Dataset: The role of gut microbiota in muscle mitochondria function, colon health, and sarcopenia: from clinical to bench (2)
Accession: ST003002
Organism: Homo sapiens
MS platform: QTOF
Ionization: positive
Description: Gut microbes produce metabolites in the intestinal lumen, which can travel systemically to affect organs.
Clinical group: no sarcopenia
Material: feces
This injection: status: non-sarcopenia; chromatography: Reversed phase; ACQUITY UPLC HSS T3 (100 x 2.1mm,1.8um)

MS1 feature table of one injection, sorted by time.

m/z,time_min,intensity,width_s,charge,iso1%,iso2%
270.975,1.01,7.7e2,8,-,-,-
123.092,1.01,5.5e2,4,-,-,-
85.030,1.01,4.7e2,5,-,-,-
62.991,1.01,3.4e2,12,-,-,-
98.496,1.02,5.6e2,13,-,-,-
69.070,1.02,5.4e2,4,-,-,-
183.112,1.02,5.1e2,2,-,-,-
98.470,1.02,3.5e2,5,-,-,-
255.964,1.02,2.8e2,6,-,-,-
167.116,1.03,9.1e2,2,-,-,-
272.975,1.03,3.2e2,6,-,-,-
149.108,1.04,6.9e2,3,-,-,-
150.951,1.04,5.9e2,8,-,-,-
171.149,1.04,5.2e2,6,-,-,-
137.503,1.04,4.0e2,12,-,-,-
275.186,1.04,3.9e2,2,-,-,-
188.074,1.05,4.9e2,2,-,-,-
78.014,1.05,3.8e2,8,-,-,-
158.118,1.05,6.4e2,3,-,-,-
162.124,1.05,6.1e2,2,-,-,-
274.140,1.05,4.5e2,2,-,-,-
309.138,1.05,4.3e2,2,-,-,-
137.107,1.05,3.5e2,6,-,-,-
104.993,1.05,2.9e2,11,-,-,-
491.246,1.06,1.2e3,3,-,-,-
270.156,1.07,6.7e2,2,-,-,-
95.061,1.08,1.1e3,5,-,-,-
205.118,1.08,1.1e3,4,-,-,-
187.180,1.08,7.7e2,3,-,-,-
185.128,1.10,6.2e2,4,-,-,-
232.129,1.11,6.5e2,4,-,-,-
129.103,1.11,4.9e2,4,-,-,-
74.060,1.11,4.5e2,8,-,-,-
157.133,1.11,4.0e2,2,-,-,-
245.151,1.12,1.2e3,2,-,-,-
246.145,1.12,1.1e3,4,-,-,-
180.102,1.12,1.0e3,4,-,-,-
56.050,1.12,1.0e3,2,-,-,-
260.160,1.12,9.4e2,3,-,-,-
102.055,1.12,9.0e2,2,-,-,-
158.092,1.12,8.6e2,2,-,-,-
262.128,1.12,8.4e2,2,-,-,-
168.065,1.12,7.1e2,2,-,-,-
80.050,1.12,7.1e2,2,-,-,-
210.112,1.12,5.2e2,2,-,-,-
266.186,1.12,3.8e2,2,-,-,-
228.137,1.12,3.6e2,2,-,-,-
157.098,1.12,3.6e2,2,-,-,-
155.118,1.12,3.0e2,3,-,-,-
152.057,1.13,1.2e3,2,-,-,-
187.108,1.13,1.0e3,2,-,-,-
230.114,1.13,9.8e2,3,-,-,-
91.055,1.13,9.4e2,2,-,-,-
217.118,1.13,9.4e2,3,-,-,-
274.140,1.13,8.8e2,3,-,-,-
147.044,1.13,8.7e2,2,-,-,-
119.049,1.13,7.9e2,3,-,-,-
226.082,1.13,7.5e2,2,-,-,-
255.134,1.13,6.3e2,4,-,-,-
144.102,1.13,6.2e2,4,-,-,-
199.108,1.13,5.8e2,3,-,-,-
235.119,1.13,4.4e2,3,-,-,-
212.093,1.13,4.2e2,2,-,-,-
289.140,1.13,4.2e2,2,-,-,-
290.134,1.13,4.1e2,2,-,-,-
94.041,1.13,3.8e2,4,-,-,-
126.066,1.13,3.8e2,2,-,-,-
167.118,1.13,3.2e2,3,-,-,-
288.201,1.14,1.1e3,5,-,-,-
269.160,1.14,8.8e2,6,-,-,-
236.113,1.14,8.2e2,2,-,-,-
204.087,1.14,7.4e2,2,-,-,-
116.053,1.14,7.2e2,2,-,-,-
200.103,1.14,7.2e2,3,-,-,-
201.123,1.14,6.7e2,5,-,-,-
130.086,1.14,5.5e2,6,-,-,-
186.123,1.14,5.3e2,4,-,-,-
241.117,1.14,4.9e2,4,-,-,-
130.050,1.14,4.4e2,4,-,-,-
213.124,1.14,4.0e2,10,-,-,-
84.045,1.15,8.3e2,5,-,-,-
215.102,1.15,7.8e2,3,-,-,-
147.077,1.15,5.6e2,3,-,-,-
296.099,1.15,5.0e2,4,-,-,-
95.049,1.15,4.5e2,2,-,-,-
253.165,1.15,3.3e2,2,-,-,-
113.034,1.15,9.0e2,2,-,-,-
269.111,1.15,4.7e2,10,-,-,-
169.058,1.15,4.3e2,2,-,-,-
192.103,1.15,4.2e2,2,-,-,-
184.107,1.15,4.1e2,2,-,-,-
348.176,1.15,4.0e2,4,-,-,-
244.201,1.16,4.1e2,4,-,-,-
202.118,1.16,3.6e2,6,-,-,-
148.061,1.16,3.4e2,9,-,-,-
113.964,1.16,3.3e2,2,-,-,-
261.144,1.17,1.1e3,8,-,-,-
77.039,1.17,7.6e2,3,-,-,-
259.155,1.17,4.4e2,5,-,-,-
103.123,1.18,8.1e2,5,-,-,-
167.057,1.18,5.8e2,3,-,-,-
198.160,1.18,4.6e2,9,-,-,-
251.106,1.18,4.2e2,3,-,-,-
315.177,1.18,3.3e2,3,-,-,-
214.092,1.19,1.1e3,4,-,-,-
308.083,1.19,8.5e2,6,-,-,-
246.042,1.19,6.7e2,4,-,-,-
323.048,1.19,4.1e2,5,-,-,-
176.066,1.20,1.1e3,4,-,-,-
379.156,1.20,7.5e2,2,-,-,-
248.062,1.20,7.0e2,4,-,-,-
376.129,1.20,5.0e2,2,-,-,-
215.095,1.20,3.0e2,2,-,-,-
194.081,1.20,9.2e2,3,-,-,-
158.081,1.20,7.5e2,3,-,-,-
233.044,1.20,7.5e2,5,-,-,-
286.069,1.20,5.4e2,3,-,-,-
212.092,1.20,4.7e2,3,-,-,-
154.085,1.20,4.6e2,7,-,-,-
98.061,1.20,4.1e2,7,-,-,-
252.051,1.20,3.8e2,5,-,-,-
211.075,1.20,3.3e2,2,-,-,-
187.108,1.20,2.6e2,2,-,-,-
181.132,1.20,2.6e2,3,-,-,-
253.118,1.21,4.6e2,12,-,-,-
276.155,1.21,3.7e2,7,-,-,-
312.145,1.21,3.0e2,2,-,-,-
209.129,1.22,1.2e3,5,-,-,-
292.100,1.22,8.7e2,4,-,-,-
233.113,1.22,6.5e2,4,-,-,-
202.033,1.23,5.2e2,4,-,-,-
225.122,1.23,4.4e2,21,-,-,-
221.093,1.23,4.3e2,8,-,-,-
238.191,1.23,3.4e2,3,-,-,-
276.152,1.23,2.8e2,6,-,-,-
235.991,1.24,8.0e2,4,-,-,-
221.027,1.24,5.0e2,3,-,-,-
113.994,1.24,4.9e2,3,-,-,-
219.048,1.24,3.4e2,2,-,-,-
223.042,1.24,3.0e2,2,-,-,-
156.980,1.25,1.2e3,4,-,-,-
186.055,1.25,5.3e2,3,-,-,-
270.153,1.25,4.5e2,8,-,-,-
205.049,1.25,4.0e2,3,-,-,-
167.022,1.25,3.8e2,3,-,-,-
192.102,1.25,1.0e3,4,-,-,-
240.086,1.25,6.3e2,3,-,-,-
231.083,1.25,4.3e2,7,-,-,-
303.166,1.25,4.1e2,4,-,-,-
318.165,1.25,4.1e2,3,-,-,-
246.144,1.25,2.6e2,4,-,-,-
174.124,1.26,5.7e2,8,-,-,-
196.096,1.26,4.7e2,5,-,-,-
217.155,1.26,4.1e2,2,-,-,-
130.087,1.26,3.0e2,9,-,-,-
345.034,1.27,5.0e2,3,-,-,-
256.165,1.28,1.2e3,5,-,-,-
427.228,1.28,9.0e2,3,-,-,-
105.044,1.28,5.0e2,6,-,-,-
143.081,1.28,4.7e2,2,-,-,-
159.029,1.28,3.7e2,5,-,-,-
166.135,1.28,3.5e2,13,-,-,-
307.043,1.29,1.1e3,4,-,-,-
173.066,1.29,1.0e3,4,-,-,-
267.056,1.29,6.1e2,3,-,-,-
110.035,1.29,5.7e2,4,-,-,-
212.101,1.29,5.3e2,2,-,-,-
82.015,1.29,5.1e2,4,-,-,-
204.008,1.29,4.7e2,3,-,-,-
56.966,1.29,4.7e2,10,-,-,-
192.018,1.29,4.4e2,2,-,-,-
254.139,1.29,3.4e2,5,-,-,-
93.070,1.30,1.2e3,7,-,-,-
185.997,1.30,1.1e3,4,-,-,-
200.092,1.30,7.5e2,4,-,-,-
103.039,1.30,6.0e2,6,-,-,-
108.044,1.30,4.0e2,2,-,-,-
113.034,1.30,3.5e2,3,-,-,-
131.070,1.30,3.2e2,4,-,-,-
91.055,1.30,1.0e3,7,-,-,-
173.078,1.30,9.2e2,4,-,-,-
239.102,1.30,4.2e2,7,-,-,-
85.029,1.30,3.1e2,8,-,-,-
74.060,1.31,1.1e3,3,-,-,-
156.113,1.31,4.2e2,2,-,-,-
241.154,1.31,4.1e2,3,-,-,-
258.992,1.31,3.9e2,15,-,-,-
390.211,1.31,2.7e2,3,-,-,-
189.123,1.32,9.4e2,5,-,-,-
212.092,1.32,7.1e2,5,-,-,-
306.080,1.32,5.9e2,3,-,-,-
195.113,1.32,5.5e2,6,-,-,-
198.087,1.32,5.3e2,6,-,-,-
385.196,1.32,5.2e2,6,-,-,-
146.059,1.33,5.9e2,7,-,-,-
273.144,1.33,5.0e2,3,-,-,-
241.120,1.33,4.4e2,3,-,-,-
193.097,1.33,3.6e2,5,-,-,-
179.964,1.34,5.9e2,28,-,-,-
194.081,1.34,2.7e2,5,-,-,-
